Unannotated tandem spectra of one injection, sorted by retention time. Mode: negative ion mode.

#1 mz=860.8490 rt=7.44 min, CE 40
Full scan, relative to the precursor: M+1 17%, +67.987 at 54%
"63.941","44"
"110.107","38"
"136.957","42"
"177.141","47"
"266.924","51"
"268.810","58"
"301.008","100"
"316.063","44"
"426.797","61"
"858.105","53"

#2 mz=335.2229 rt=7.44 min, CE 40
"125.023","4"
"177.021","6"
"216.990","6"
"226.995","4"
"228.991","6"
"266.987","6"
"267.201","6"
"275.000","4"
"275.141","4"
"294.987","13"
"301.004","13"
"314.993","17"
"317.217","6"
"335.223","100"

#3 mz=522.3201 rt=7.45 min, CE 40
"78.958","16"
"112.985","100"
"113.989","25"
"180.975","14"
"183.139","34"
"224.072","7"
"248.960","35"
"249.967","24"
"297.244","66"
"300.982","54"
"301.023","10"
"317.953","11"
"416.118","7"
"522.320","75"

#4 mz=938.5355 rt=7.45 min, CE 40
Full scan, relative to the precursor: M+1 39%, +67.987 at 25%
"76.097","11"
"215.088","100"
"215.114","42"
"239.267","13"
"268.950","11"
"300.974","25"
"301.013","19"
"876.485","14"

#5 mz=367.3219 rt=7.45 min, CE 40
"50.904","8"
"177.093","16"
"180.005","9"
"213.797","69"
"213.824","79"
"286.997","11"
"299.029","11"
"299.225","20"
"300.996","41"
"306.982","10"
"321.321","29"
"326.993","26"
"346.998","26"
"367.322","100"

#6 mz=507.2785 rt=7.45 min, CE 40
"96.959","37"
"166.925","14"
"174.957","18"
"213.780","33"
"213.819","32"
"213.856","13"
"213.893","10"
"234.914","12"
"259.279","9"
"279.236","10"
"284.979","19"
"300.996","15"
"446.998","12"
"507.278","100"

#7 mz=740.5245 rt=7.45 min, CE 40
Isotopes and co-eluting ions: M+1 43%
"78.958","61"
"152.982","17"
"152.995","66"
"216.257","92"
"232.807","10"
"253.220","10"
"254.808","10"
"277.220","20"
"279.233","80"
"281.249","100"
"300.977","21"
"541.198","9"
"717.471","12"
"740.525","60"

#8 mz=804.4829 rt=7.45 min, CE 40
"78.959","12"
"255.234","44"
"279.236","13"
"281.249","100"
"301.002","52"
"710.813","17"
"744.563","18"

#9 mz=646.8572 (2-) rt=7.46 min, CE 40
"102.955","18"
"199.550","17"
"218.585","17"
"301.003","100"
"343.587","22"
"711.109","32"
"761.327","21"
"898.320","19"
"1253.656","22"

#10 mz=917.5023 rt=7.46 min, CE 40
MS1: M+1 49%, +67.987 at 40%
"109.029","5"
"205.019","6"
"214.213","100"
"300.986","28"
"534.251","7"

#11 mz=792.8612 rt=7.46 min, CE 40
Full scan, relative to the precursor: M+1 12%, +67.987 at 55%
"300.976","100"
"301.008","99"
"650.062","74"
"747.096","72"

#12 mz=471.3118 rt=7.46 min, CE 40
"109.065","45"
"112.986","8"
"165.091","8"
"209.157","9"
"300.979","26"
"317.254","9"
"342.987","10"
"451.003","12"
"471.312","100"

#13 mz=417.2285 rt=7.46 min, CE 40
"98.001","7"
"99.008","11"
"191.862","6"
"201.250","5"
"214.164","27"
"214.190","54"
"249.069","5"
"301.007","12"
"336.994","8"
"349.247","15"
"376.990","16"
"397.007","10"
"417.230","100"

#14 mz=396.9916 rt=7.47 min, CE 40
"55.891","11"
"78.027","10"
"90.933","26"
"96.959","12"
"192.930","28"
"288.993","19"
"290.991","24"
"300.992","100"
"356.985","35"
"376.993","46"

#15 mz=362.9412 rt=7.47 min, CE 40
"114.980","5"
"114.989","14"
"130.983","45"
"158.978","100"
"214.018","48"
"226.966","41"
"276.176","4"
"276.210","8"
"294.217","25"
"301.006","10"
"302.992","10"
"316.201","6"
"322.995","6"
"343.001","7"

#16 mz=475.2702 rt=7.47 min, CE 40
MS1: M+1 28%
"133.028","20"
"135.045","7"
"161.024","100"
"286.945","4"
"301.003","13"
"313.244","9"
"415.001","4"
"449.941","3"
"475.268","62"

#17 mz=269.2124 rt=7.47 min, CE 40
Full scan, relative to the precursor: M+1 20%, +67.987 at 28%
"116.996","5"
"132.980","8"
"180.991","4"
"182.989","6"
"200.999","4"
"209.004","4"
"220.984","6"
"221.006","3"
"225.189","4"
"228.988","22"
"240.992","6"
"248.998","16"
"251.206","9"
"269.212","100"

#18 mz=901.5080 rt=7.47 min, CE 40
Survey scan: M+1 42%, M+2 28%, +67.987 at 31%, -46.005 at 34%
"131.012","14"
"217.133","34"
"217.159","100"
"301.000","35"
"571.674","16"
"591.485","18"

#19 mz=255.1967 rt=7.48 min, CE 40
"78.958","9"
"92.995","10"
"140.996","6"
"166.994","9"
"170.988","9"
"186.941","15"
"187.001","6"
"190.995","5"
"194.989","13"
"214.995","17"
"235.003","15"
"255.200","100"

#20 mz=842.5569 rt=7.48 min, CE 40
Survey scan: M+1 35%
"62.388","12"
"62.391","12"
"75.846","10"
"95.408","10"
"105.703","10"
"127.472","10"
"216.168","100"
"300.999","27"
"380.946","11"

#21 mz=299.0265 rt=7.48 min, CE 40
"94.924","11"
"116.996","10"
"150.989","24"
"152.968","10"
"154.994","8"
"186.998","7"
"214.993","8"
"215.233","86"
"218.990","8"
"238.996","16"
"266.967","21"
"278.991","36"
"282.994","58"
"299.029","100"

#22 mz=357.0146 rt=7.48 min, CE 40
"91.881","7"
"112.985","12"
"174.958","13"
"208.978","11"
"215.207","21"
"215.248","19"
"268.989","12"
"276.994","9"
"283.002","12"
"296.997","7"
"300.994","9"
"316.994","22"
"337.006","20"
"357.017","100"

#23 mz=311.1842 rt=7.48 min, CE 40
"118.965","8"
"141.127","4"
"146.960","53"
"174.955","100"
"197.191","7"
"215.906","4"
"242.943","8"
"243.196","56"
"311.183","25"

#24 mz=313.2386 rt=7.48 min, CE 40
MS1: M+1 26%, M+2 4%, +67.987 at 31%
"59.013","17"
"74.990","23"
"91.021","100"
"146.962","21"
"171.104","18"
"174.957","18"
"176.962","21"
"215.021","79"
"245.205","23"
"252.994","19"
"273.000","23"
"277.220","13"
"295.232","19"
"300.990","24"

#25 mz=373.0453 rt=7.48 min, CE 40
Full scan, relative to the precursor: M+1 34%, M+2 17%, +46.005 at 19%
"91.022","5"
"146.960","20"
"150.990","9"
"174.956","26"
"208.975","35"
"225.007","56"
"283.000","9"
"300.967","7"
"301.009","13"
"304.914","21"
"325.136","6"
"327.149","46"
"357.014","100"
"358.993","14"

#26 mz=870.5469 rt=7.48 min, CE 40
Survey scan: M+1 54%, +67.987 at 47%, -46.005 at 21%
"73.018","21"
"300.998","100"
"350.107","25"
"817.100","27"

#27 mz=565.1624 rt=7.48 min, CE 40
"71.034","15"
"89.023","19"
"112.984","100"
"144.919","17"
"157.012","35"
"185.055","14"
"205.965","16"
"216.275","20"
"274.784","14"
"292.988","15"
"300.982","34"
"361.205","24"
"377.295","17"
"497.262","17"

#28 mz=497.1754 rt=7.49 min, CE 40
"67.993","15"
"89.024","36"
"112.984","100"
"118.037","12"
"133.031","13"
"157.013","47"
"161.024","61"
"180.975","16"
"272.234","15"
"300.998","46"
"312.353","13"
"361.201","78"
"436.997","22"

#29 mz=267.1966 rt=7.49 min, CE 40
"98.955","22"
"98.964","8"
"116.996","10"
"140.996","10"
"178.994","18"
"190.993","8"
"199.001","7"
"206.989","17"
"216.818","8"
"216.851","22"
"216.992","25"
"226.996","27"
"247.002","33"
"267.196","100"

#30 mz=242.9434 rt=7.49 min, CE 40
"85.065","6"
"118.965","14"
"141.128","8"
"146.960","70"
"174.955","100"
"197.191","17"

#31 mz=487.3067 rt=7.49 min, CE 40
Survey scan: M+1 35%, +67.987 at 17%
"83.050","5"
"109.065","30"
"168.836","4"
"220.835","4"
"257.194","5"
"301.003","13"
"371.301","14"
"399.334","4"
"418.824","4"
"425.311","7"
"443.318","36"
"487.307","100"

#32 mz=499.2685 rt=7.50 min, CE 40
"78.958","9"
"130.984","11"
"152.997","22"
"158.978","38"
"225.225","8"
"226.969","22"
"271.228","73"
"294.959","7"
"300.963","12"
"301.005","33"
"310.999","6"
"325.977","6"
"478.988","6"
"499.268","100"

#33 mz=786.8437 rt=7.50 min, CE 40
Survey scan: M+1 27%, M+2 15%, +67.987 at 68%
"194.051","12"
"200.853","13"
"274.107","13"
"301.001","100"
"404.765","13"
"710.429","19"
"710.555","27"

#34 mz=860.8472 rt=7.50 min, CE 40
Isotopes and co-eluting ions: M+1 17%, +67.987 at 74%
"61.979","43"
"258.271","45"
"300.971","100"
"301.031","87"
"519.120","46"
"670.453","48"
"710.484","44"
"730.939","45"

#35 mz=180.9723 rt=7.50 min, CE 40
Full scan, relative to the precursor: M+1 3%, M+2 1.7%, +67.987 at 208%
"89.023","3"
"101.023","3"
"112.985","100"

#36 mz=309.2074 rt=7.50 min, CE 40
"96.959","24"
"104.953","100"
"110.976","17"
"112.986","13"
"137.098","16"
"171.104","16"
"172.942","11"
"174.958","13"
"240.992","14"
"268.989","17"
"288.996","22"
"291.200","15"
"300.980","32"
"309.212","83"

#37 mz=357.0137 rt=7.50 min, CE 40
"86.117","5"
"112.985","12"
"174.957","11"
"208.978","7"
"268.987","8"
"276.992","9"
"281.168","6"
"283.001","8"
"288.940","12"
"300.980","18"
"301.014","8"
"316.990","18"
"336.997","16"
"357.018","100"

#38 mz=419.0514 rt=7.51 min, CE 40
"132.001","12"
"159.079","18"
"241.848","14"
"283.268","49"
"301.002","100"
"338.994","14"
"357.019","21"
"358.996","22"
"378.991","22"
"399.002","24"

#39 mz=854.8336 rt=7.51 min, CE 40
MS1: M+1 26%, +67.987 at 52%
"213.855","36"
"213.880","100"
"300.997","33"
"433.183","7"
"650.247","9"

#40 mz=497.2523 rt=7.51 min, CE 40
"89.024","16"
"112.985","100"
"157.013","28"
"161.025","27"
"180.974","9"
"213.852","51"
"213.892","27"
"213.994","8"
"223.895","9"
"272.234","9"
"275.203","12"
"293.216","15"
"300.996","25"
"361.200","43"

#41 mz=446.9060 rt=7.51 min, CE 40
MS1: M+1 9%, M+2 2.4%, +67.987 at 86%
"118.966","4"
"146.960","49"
"174.955","100"
"214.953","10"
"225.011","3"
"242.943","45"
"310.929","6"
"311.188","3"

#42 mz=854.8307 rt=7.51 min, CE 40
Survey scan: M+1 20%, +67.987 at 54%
"144.975","69"
"160.807","63"
"285.846","64"
"301.008","100"
"419.294","65"
"469.746","70"

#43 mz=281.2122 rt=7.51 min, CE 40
"144.991","7"
"166.993","10"
"195.141","6"
"221.005","16"
"231.992","7"
"232.985","14"
"237.187","8"
"240.989","51"
"252.991","9"
"260.999","36"
"263.205","20"
"281.216","100"

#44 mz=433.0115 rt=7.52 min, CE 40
"51.995","30"
"78.959","36"
"152.996","62"
"228.965","51"
"278.003","30"
"295.209","32"
"298.893","29"
"300.970","85"
"301.014","100"
"352.992","46"
"413.019","34"

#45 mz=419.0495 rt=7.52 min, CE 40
"99.898","16"
"99.969","19"
"135.009","17"
"199.881","22"
"225.010","24"
"283.266","100"
"300.981","30"
"358.996","27"
"373.048","42"
"375.036","20"
"378.994","28"
"397.760","20"

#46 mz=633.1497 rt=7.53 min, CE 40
"112.985","14"
"126.169","12"
"251.815","11"
"301.000","100"
"378.392","12"
"446.222","11"
"489.402","11"

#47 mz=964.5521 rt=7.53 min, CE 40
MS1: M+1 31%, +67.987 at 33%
"79.063","31"
"114.860","30"
"300.968","100"
"301.030","53"
"465.845","36"
"623.535","38"

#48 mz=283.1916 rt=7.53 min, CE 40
"166.993","9"
"168.157","7"
"194.989","18"
"214.997","20"
"215.849","73"
"216.992","27"
"222.981","9"
"223.003","8"
"235.003","9"
"239.202","47"
"242.988","10"
"262.996","10"
"266.965","8"
"283.193","100"

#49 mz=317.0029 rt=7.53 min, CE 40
"112.984","100"
"180.972","12"
"248.961","3"

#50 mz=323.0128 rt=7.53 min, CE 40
"178.993","25"
"202.001","19"
"214.994","27"
"216.991","37"
"254.928","26"
"255.196","20"
"262.996","29"
"282.981","23"
"283.005","18"
"300.974","100"
"301.016","46"
"302.989","46"
"305.217","22"
"312.046","18"

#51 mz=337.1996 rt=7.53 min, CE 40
"92.995","14"
"96.959","23"
"132.979","25"
"200.968","30"
"228.991","15"
"266.988","24"
"269.212","100"
"276.990","24"
"296.996","25"
"300.998","48"
"316.990","52"

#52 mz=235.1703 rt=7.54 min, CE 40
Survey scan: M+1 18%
"92.995","2"
"116.996","2"
"128.996","5"
"138.930","5"
"166.925","7"
"166.994","5"
"191.182","2"
"194.989","9"
"195.008","2"
"206.989","3"
"214.994","13"
"219.777","4"
"219.801","4"
"235.170","100"

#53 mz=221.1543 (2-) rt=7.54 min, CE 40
"59.013","1"
"62.490","3"
"104.995","1"
"140.997","1"
"152.997","2"
"153.018","1"
"154.992","16"
"173.003","1"
"180.992","2"
"192.992","3"
"200.999","4"
"221.154","100"
"255.248","1"
"301.006","5"

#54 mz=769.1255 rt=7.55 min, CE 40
"78.958","17"
"94.070","7"
"239.265","7"
"255.235","21"
"279.233","100"
"280.239","13"
"281.248","98"
"282.254","8"
"285.240","8"
"300.982","21"
"359.190","7"

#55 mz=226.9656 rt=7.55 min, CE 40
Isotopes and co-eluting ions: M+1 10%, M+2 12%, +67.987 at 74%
"86.993","6"
"102.987","11"
"114.988","19"
"130.983","76"
"140.995","5"
"142.993","9"
"158.978","100"
"163.000","7"
"178.994","9"
"181.073","7"
"187.001","5"
"206.989","8"
"207.008","4"
"214.757","28"

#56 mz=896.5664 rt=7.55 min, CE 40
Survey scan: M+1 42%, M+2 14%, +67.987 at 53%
"108.975","23"
"112.985","33"
"300.967","48"
"301.008","100"
"503.815","29"
"507.496","29"
"607.576","26"
"710.172","43"

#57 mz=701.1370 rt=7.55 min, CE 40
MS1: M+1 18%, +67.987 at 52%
"115.994","26"
"146.127","30"
"194.827","35"
"300.996","100"
"347.898","30"
"360.157","34"
"474.384","29"
"504.009","31"

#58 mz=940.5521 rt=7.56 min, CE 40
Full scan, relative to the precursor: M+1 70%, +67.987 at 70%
"202.640","36"
"221.674","65"
"221.696","72"
"221.717","46"
"300.955","68"
"301.011","100"
"337.558","39"
"927.991","45"

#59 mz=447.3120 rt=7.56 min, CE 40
"118.965","5"
"146.960","50"
"174.955","100"
"242.943","43"
"300.986","3"
"310.931","7"
"447.311","5"

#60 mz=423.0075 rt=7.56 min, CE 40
"76.903","6"
"141.963","7"
"174.957","7"
"213.964","100"
"218.984","12"
"300.965","9"
"301.005","18"
"317.285","8"
"319.002","7"
"362.993","8"
"377.167","12"
"396.380","6"
"402.989","8"
"423.008","22"

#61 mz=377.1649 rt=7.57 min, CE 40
"104.953","97"
"110.976","25"
"112.985","16"
"172.942","17"
"240.934","35"
"240.991","18"
"268.988","12"
"288.992","13"
"300.979","68"
"309.210","14"
"328.986","12"
"340.088","31"
"356.982","19"
"377.162","100"

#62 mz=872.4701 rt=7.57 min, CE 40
"76.039","36"
"78.018","34"
"107.008","37"
"272.851","42"
"300.955","62"
"301.012","100"
"366.156","42"
"389.972","39"
"468.210","37"
"633.052","39"

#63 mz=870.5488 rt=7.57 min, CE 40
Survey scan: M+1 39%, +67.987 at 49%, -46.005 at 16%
"72.926","7"
"112.985","10"
"213.855","17"
"213.880","100"
"228.160","7"
"300.968","13"
"301.009","21"
"317.376","7"
"514.854","7"

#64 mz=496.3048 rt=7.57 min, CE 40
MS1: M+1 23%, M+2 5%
"78.958","14"
"99.081","3"
"155.145","4"
"168.044","4"
"216.035","11"
"224.070","8"
"225.222","7"
"271.181","3"
"271.228","100"
"496.305","87"

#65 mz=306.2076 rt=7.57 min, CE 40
"64.043","3"
"102.956","17"
"125.097","5"
"136.112","15"
"146.962","6"
"167.068","3"
"174.957","4"
"175.961","6"
"208.137","3"
"244.208","4"
"262.220","7"
"288.198","18"
"300.993","9"
"306.208","100"

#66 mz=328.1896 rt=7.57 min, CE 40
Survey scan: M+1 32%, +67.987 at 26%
"72.905","2"
"136.113","2"
"174.180","2"
"191.948","3"
"227.973","2"
"260.202","24"
"300.995","12"
"328.189","100"

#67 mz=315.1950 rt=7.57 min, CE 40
"91.022","14"
"110.975","100"
"150.955","22"
"178.947","32"
"178.964","25"
"215.974","40"
"216.000","29"
"228.991","9"
"266.989","19"
"274.998","12"
"294.987","24"
"297.247","17"
"301.009","14"
"313.241","12"

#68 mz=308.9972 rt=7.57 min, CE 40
"96.959","34"
"104.953","100"
"110.975","18"
"112.986","13"
"204.990","10"
"224.997","10"
"240.934","10"
"240.992","18"
"241.184","11"
"265.221","14"
"288.995","17"
"291.200","16"
"300.988","42"
"308.995","34"

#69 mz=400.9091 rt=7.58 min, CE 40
"66.901","34"
"112.985","100"
"254.109","29"
"281.707","30"
"300.986","92"
"340.986","59"
"361.003","58"
"380.995","49"

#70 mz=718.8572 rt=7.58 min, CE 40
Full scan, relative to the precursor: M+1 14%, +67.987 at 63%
"69.918","43"
"174.956","59"
"300.984","100"
"639.241","44"

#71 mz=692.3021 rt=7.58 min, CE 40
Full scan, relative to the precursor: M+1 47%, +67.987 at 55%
"57.077","10"
"122.038","11"
"141.855","10"
"164.050","10"
"229.005","11"
"300.984","100"
"353.072","14"
"556.559","12"
"586.048","12"

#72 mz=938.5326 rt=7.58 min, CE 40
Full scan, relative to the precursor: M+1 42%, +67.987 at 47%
"73.961","7"
"213.840","29"
"213.865","100"
"300.972","19"
"301.014","20"
"685.972","8"

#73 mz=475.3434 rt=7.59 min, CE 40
"59.931","8"
"122.073","9"
"135.092","8"
"161.026","24"
"214.963","98"
"214.989","18"
"296.998","10"
"301.010","23"
"413.350","15"
"414.984","12"
"475.347","100"

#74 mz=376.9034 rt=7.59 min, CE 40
"104.953","79"
"110.975","24"
"112.985","17"
"122.854","9"
"172.942","17"
"174.958","11"
"214.054","100"
"214.080","61"
"240.936","37"
"300.986","49"
"309.909","10"
"337.002","10"
"357.008","11"

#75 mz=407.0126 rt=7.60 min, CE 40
"85.049","9"
"114.849","9"
"145.950","9"
"213.819","100"
"213.845","61"
"271.229","11"
"300.973","22"
"301.012","18"
"326.989","11"
"339.257","11"
"346.996","18"
"366.993","14"
"386.997","16"

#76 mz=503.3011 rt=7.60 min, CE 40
"186.190","19"
"213.808","100"
"213.847","69"
"213.881","24"
"238.869","19"
"300.973","19"
"301.010","29"

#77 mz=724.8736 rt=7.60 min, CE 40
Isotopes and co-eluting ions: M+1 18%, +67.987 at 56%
"83.048","16"
"112.985","17"
"148.049","19"
"211.955","16"
"300.974","100"
"301.016","45"
"588.650","16"
"711.251","48"

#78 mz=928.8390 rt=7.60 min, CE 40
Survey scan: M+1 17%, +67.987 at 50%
"199.984","10"
"213.870","81"
"213.896","100"
"300.995","49"
"364.917","11"
"722.665","13"

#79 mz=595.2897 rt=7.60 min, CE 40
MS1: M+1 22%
"78.958","32"
"130.018","13"
"152.997","43"
"215.898","41"
"215.924","100"
"241.014","14"
"279.237","42"
"301.003","24"
"558.363","16"
"595.289","96"

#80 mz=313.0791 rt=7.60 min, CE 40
"74.990","34"
"91.021","100"
"146.962","26"
"174.958","26"
"176.962","33"
"178.993","13"
"216.991","13"
"252.992","18"
"264.990","20"
"272.999","32"
"293.009","22"
"295.231","18"
"300.971","52"
"301.015","39"

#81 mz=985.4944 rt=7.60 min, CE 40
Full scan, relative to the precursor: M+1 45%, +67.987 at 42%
"129.974","11"
"200.855","10"
"241.149","11"
"300.992","100"
"301.090","13"
"303.022","12"
"317.954","11"
"710.145","25"
"771.069","11"
"786.668","11"

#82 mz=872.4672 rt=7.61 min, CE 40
"136.066","26"
"247.292","27"
"274.100","29"
"300.989","100"
"386.711","23"
"432.651","26"

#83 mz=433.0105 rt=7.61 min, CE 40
"78.959","14"
"116.085","15"
"152.996","26"
"160.977","22"
"281.317","15"
"284.976","18"
"300.960","29"
"301.001","100"
"340.056","15"
"342.152","15"
"393.003","20"
"412.991","24"

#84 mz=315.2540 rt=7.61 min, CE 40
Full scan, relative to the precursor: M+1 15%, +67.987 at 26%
"110.975","23"
"141.129","4"
"150.955","5"
"178.950","7"
"178.964","4"
"228.991","3"
"266.990","3"
"274.996","3"
"294.981","2"
"297.243","6"
"300.974","2"
"301.008","2"
"313.243","4"
"315.254","100"

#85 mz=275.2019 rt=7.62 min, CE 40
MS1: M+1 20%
"92.995","6"
"140.995","4"
"206.899","4"
"206.989","7"
"214.995","7"
"226.995","5"
"231.215","9"
"235.003","5"
"254.989","10"
"255.013","5"
"275.202","100"

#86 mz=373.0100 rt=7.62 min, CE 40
"91.022","31"
"110.975","17"
"146.960","62"
"174.955","100"
"208.978","19"
"216.201","64"
"216.227","15"
"225.011","27"
"300.993","24"
"304.913","71"
"305.174","38"
"327.152","15"
"357.014","68"
"358.998","20"

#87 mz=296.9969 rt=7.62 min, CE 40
"92.927","23"
"93.896","18"
"102.957","28"
"132.982","75"
"149.010","65"
"160.977","71"
"183.012","24"
"197.029","28"
"228.993","63"
"248.998","30"
"256.988","78"
"264.987","31"
"276.995","100"

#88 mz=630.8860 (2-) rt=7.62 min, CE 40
"91.181","10"
"131.497","13"
"132.796","10"
"214.145","100"
"214.172","49"
"300.989","50"
"354.772","9"

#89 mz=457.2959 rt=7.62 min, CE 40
"87.974","9"
"109.065","13"
"146.961","12"
"163.135","11"
"174.956","22"
"208.110","10"
"214.161","100"
"214.188","51"
"300.982","37"
"397.004","14"
"413.313","22"
"416.995","16"
"437.011","19"
"457.297","58"

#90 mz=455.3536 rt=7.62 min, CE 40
"112.984","49"
"114.990","22"
"215.257","100"
"250.968","18"
"278.286","9"
"300.997","31"
"354.284","9"
"414.993","8"
"435.006","10"
"455.356","62"

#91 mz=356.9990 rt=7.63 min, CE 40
"108.990","32"
"112.985","77"
"174.957","34"
"215.165","38"
"215.204","85"
"215.238","52"
"215.245","66"
"266.990","33"
"288.939","35"
"290.988","35"
"296.998","62"
"301.004","52"
"316.988","68"
"336.997","100"

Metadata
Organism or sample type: Triticum aestivum
MS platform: Thermo Q Exactive HF-X Orbitrap
Preparation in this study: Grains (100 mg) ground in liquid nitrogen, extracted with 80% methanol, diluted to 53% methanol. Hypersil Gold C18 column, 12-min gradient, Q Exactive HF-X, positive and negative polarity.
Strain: Zhengmai 7698
Material: grain
Extract: 80% methanol
Method: negative polarity, C18
This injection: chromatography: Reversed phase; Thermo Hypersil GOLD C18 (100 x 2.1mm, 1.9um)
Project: Comparative untargeted metabolomics analysis the wheat grains in cultivars zhengmai 7698 and zhoumai 22
